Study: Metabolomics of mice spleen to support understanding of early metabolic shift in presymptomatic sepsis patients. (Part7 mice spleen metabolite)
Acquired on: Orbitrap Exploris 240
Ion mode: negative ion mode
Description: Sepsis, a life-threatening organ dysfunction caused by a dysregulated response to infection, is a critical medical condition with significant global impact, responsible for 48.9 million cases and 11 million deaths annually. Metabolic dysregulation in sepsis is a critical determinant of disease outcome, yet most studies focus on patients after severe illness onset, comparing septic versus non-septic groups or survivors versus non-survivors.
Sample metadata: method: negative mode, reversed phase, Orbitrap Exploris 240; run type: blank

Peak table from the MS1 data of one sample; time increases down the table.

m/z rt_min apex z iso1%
193.997 12.99 2.7e4 - -
220.945 12.99 2.3e4 - -
182.902 13.00 3.7e4 - -
385.163 13.00 3.5e4 - -
342.825 13.00 3.1e4 - -
667.704 13.00 2.6e4 - -
158.893 13.00 2.5e4 - -
299.825 13.00 2.4e4 - -
456.132 13.01 7.5e4 - -
142.929 13.01 4.5e4 - -
654.806 13.01 4.3e4 - -
131.944 13.01 4.1e4 - -
176.949 13.01 3.8e4 - -
130.984 13.01 3.2e4 - -
131.935 13.01 3.1e4 - -
790.694 13.01 3.0e4 - -
135.895 13.01 2.5e4 - -
325.906 13.02 4.5e4 - -
154.974 13.02 4.1e4 - -
678.796 13.02 3.9e4 - -
557.871 13.02 3.7e4 - -
594.838 13.02 3.6e4 - -
191.946 13.02 3.1e4 - -
347.841 13.02 2.9e4 - -
466.161 13.03 4.1e4 - -
204.018 13.03 3.7e4 - -
172.894 13.03 3.2e4 - -
582.881 13.03 2.9e4 - -
337.876 13.03 2.5e4 - -
744.785 13.03 2.3e4 - -
474.192 13.04 5.1e4 - -
402.851 13.04 2.8e4 - -
101.981 13.04 2.8e4 - -
536.212 13.04 2.6e4 - -
617.768 13.05 3.4e4 - -
147.942 13.05 2.8e4 - -
179.903 13.05 2.6e4 - -
261.881 13.06 2.7e4 - -
128.871 13.07 3.1e4 - -
159.947 13.07 2.7e4 - -
228.897 13.07 2.6e4 - -
146.884 13.09 3.3e4 - -
248.922 13.09 3.2e4 - -
748.722 13.09 2.7e4 - -
462.878 13.10 6.5e4 - -
561.865 13.10 3.1e4 - -
482.812 13.10 2.9e4 - -
171.947 13.11 4.8e4 - -
86.947 13.11 4.8e4 - -
350.858 13.11 3.6e4 - -
130.940 13.11 3.4e4 - -
355.849 13.11 3.4e4 - -
176.875 13.11 3.3e4 - -
197.924 13.11 3.3e4 - -
143.914 13.11 3.3e4 - -
305.870 13.12 4.0e4 - -
209.919 13.12 4.0e4 - -
611.718 13.12 3.9e4 - -
488.779 13.12 3.7e4 - -
230.905 13.12 3.5e4 - -
527.808 13.12 3.3e4 - -
306.860 13.12 3.2e4 - -
669.750 13.12 3.2e4 - -
602.765 13.12 3.0e4 - -
131.935 13.12 2.8e4 - -
129.933 13.12 2.6e4 - -
318.798 13.13 4.7e4 - -
384.874 13.13 4.3e4 - -
679.705 13.13 3.7e4 - -
136.872 13.13 3.5e4 - -
522.777 13.13 2.8e4 - -
138.899 13.13 2.7e4 - -
591.761 13.13 2.4e4 - -
538.802 13.13 2.4e4 - -
556.720 13.14 3.9e4 - -
519.778 13.14 3.7e4 - -
187.097 13.14 3.5e4 - -
264.889 13.14 3.4e4 - -
450.842 13.14 3.4e4 - -
344.864 13.14 3.2e4 - -
187.873 13.14 2.7e4 - -
790.694 13.15 4.1e4 - -
262.858 13.15 3.8e4 - -
172.894 13.15 3.7e4 - -
206.855 13.15 3.5e4 - -
417.849 13.15 3.5e4 - -
507.876 13.15 3.5e4 - -
156.895 13.15 3.4e4 - -
426.103 13.15 3.0e4 - -
507.835 13.15 2.7e4 - -
641.777 13.15 2.5e4 - -
309.857 13.16 4.3e4 - -
181.907 13.16 3.4e4 - -
357.922 13.17 4.2e4 - -
157.863 13.17 3.9e4 - -
466.796 13.17 3.5e4 - -
630.764 13.17 2.9e4 - -
259.872 13.19 5.1e4 - -
195.855 13.19 3.6e4 - -
340.203 13.20 3.1e4 - -
539.825 13.20 3.1e4 - -
397.139 13.20 2.6e4 - -
308.864 13.21 5.2e4 - -
110.976 13.21 4.6e4 - -
690.750 13.21 3.9e4 - -
292.883 13.21 2.7e4 - -
261.901 13.21 2.6e4 - -
624.707 13.22 4.3e4 - -
464.803 13.22 3.5e4 - -
100.953 13.22 3.4e4 - -
256.868 13.22 3.4e4 - -
468.816 13.22 3.2e4 - -
237.959 13.22 2.7e4 - -
128.871 13.23 3.0e4 - -
367.877 13.23 2.9e4 - -
320.834 13.23 2.8e4 - -
343.893 13.23 2.8e4 - -
657.749 13.24 4.3e4 - -
147.942 13.24 4.1e4 - -
418.846 13.24 3.8e4 - -
123.911 13.24 3.6e4 - -
342.825 13.24 3.0e4 - -
333.864 13.24 2.7e4 - -
173.876 13.24 2.5e4 - -
204.897 13.24 2.3e4 - -
233.890 13.25 4.3e4 - -
327.906 13.25 3.4e4 - -
297.925 13.26 4.0e4 - -
557.871 13.26 4.0e4 - -
191.946 13.26 3.3e4 - -
324.908 13.26 3.0e4 - -
235.827 13.27 4.9e4 - -
222.841 13.27 4.6e4 - -
132.923 13.27 4.4e4 - -
199.851 13.27 4.2e4 - -
236.920 13.27 3.9e4 - -
218.868 13.27 3.9e4 - -
246.908 13.27 3.4e4 - -
131.935 13.27 3.3e4 - -
328.890 13.27 3.0e4 - -
135.895 13.27 2.6e4 - -
212.921 13.28 6.0e4 - -
496.790 13.28 5.4e4 - -
390.873 13.28 4.9e4 - -
178.904 13.28 3.5e4 - -
186.934 13.28 3.2e4 - -
385.163 13.28 2.9e4 - -
422.153 13.28 2.6e4 - -
147.935 13.30 3.3e4 - -
483.792 13.30 3.2e4 - -
189.940 13.30 3.1e4 - -
756.739 13.30 2.7e4 - -
102.934 13.31 7.8e4 - -
380.922 13.32 4.7e4 - -
498.850 13.32 2.9e4 - -
185.875 13.32 2.7e4 - -
624.754 13.33 5.1e4 - -
166.994 13.33 4.3e4 - -
193.839 13.33 4.0e4 - -
89.941 13.33 3.5e4 - -
488.778 13.33 3.1e4 - -
149.004 13.34 5.0e4 - -
265.148 13.34 4.4e4 - -
550.800 13.34 4.3e4 - -
104.929 13.34 4.1e4 - -
129.933 13.34 2.7e4 - -
201.867 13.35 6.4e4 - -
260.902 13.35 4.4e4 - -
538.801 13.35 3.5e4 - -
451.808 13.35 3.2e4 - -
187.873 13.35 3.0e4 - -
444.879 13.35 2.9e4 - -
202.929 13.35 2.9e4 - -
306.908 13.35 2.7e4 - -
535.808 13.35 2.7e4 - -
350.858 13.35 2.4e4 - -
204.018 13.36 4.2e4 - -
582.882 13.37 3.8e4 - -
181.908 13.37 3.1e4 - -
193.997 13.37 3.0e4 - -
557.813 13.37 2.8e4 - -
343.893 13.37 2.7e4 - -
102.934 13.38 7.1e4 - -
462.878 13.38 6.8e4 - -
294.880 13.38 4.2e4 - -
669.750 13.38 3.9e4 - -
297.925 13.38 3.6e4 - -
156.895 13.38 3.5e4 - -
143.914 13.38 3.2e4 - -
464.804 13.38 2.9e4 - -
123.911 13.38 2.8e4 - -
530.791 13.38 2.3e4 - -
250.884 13.39 4.2e4 - -
766.695 13.39 3.4e4 - -
328.891 13.39 3.3e4 - -
220.945 13.39 2.9e4 - -
204.897 13.39 2.6e4 - -
672.780 13.40 4.9e4 - -
248.922 13.40 3.5e4 - -
342.825 13.40 2.7e4 - -
